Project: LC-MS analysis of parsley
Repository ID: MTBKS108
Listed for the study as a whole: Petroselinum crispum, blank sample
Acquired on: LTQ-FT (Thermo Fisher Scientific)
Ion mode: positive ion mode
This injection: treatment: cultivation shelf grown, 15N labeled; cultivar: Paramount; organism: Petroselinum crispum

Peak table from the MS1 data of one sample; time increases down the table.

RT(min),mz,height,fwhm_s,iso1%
67.54,363.2431,3.6e4,17,13
67.54,345.2327,2.6e4,17,16
67.59,567.2298,3.5e4,19,17
67.68,625.2723,2.0e4,19,18
67.77,611.2245,3.9e4,19,20
67.77,593.2141,3.1e4,19,20
67.77,577.2191,2.8e4,14,42
67.77,578.2375,1.9e4,14,-
67.86,685.2572,1.6e4,14,22
67.91,944.5246,2.0e4,14,45
67.91,439.3580,1.9e4,17,25
67.95,324.2077,1.8e4,131,-
67.95,871.3558,1.6e4,14,35
68.04,847.2845,1.3e4,17,33
68.09,649.2067,1.4e4,22,25
68.14,665.1804,2.8e4,25,26
68.14,644.2511,1.8e4,31,19
68.14,627.2032,1.6e4,22,33
68.23,579.2894,5.2e4,14,23
68.23,587.2451,1.8e4,17,26
68.46,567.2310,1.9e4,16,18
68.51,611.2574,5.9e4,29,21
68.51,405.2182,1.4e4,18,17
68.55,329.2827,6.3e4,10,15
68.59,315.1239,1.7e4,13,15
68.80,709.3297,2.6e4,13,24
68.85,324.2079,1.7e4,26,-
68.89,676.3121,2.8e4,19,10
68.98,624.2753,6.5e4,14,-
69.08,643.2831,3.3e4,16,19
69.12,554.2693,8.5e4,14,-
69.17,555.2504,2.4e4,19,24
69.21,714.3076,2.3e4,16,-
69.26,489.2289,2.2e4,16,19
69.30,439.2596,4.1e4,21,17
69.30,455.2550,1.6e4,21,14
69.35,324.2081,1.8e4,45,-
69.35,399.1450,1.6e4,16,17
69.35,341.2522,1.3e4,26,15
69.48,613.2792,5.3e4,17,21
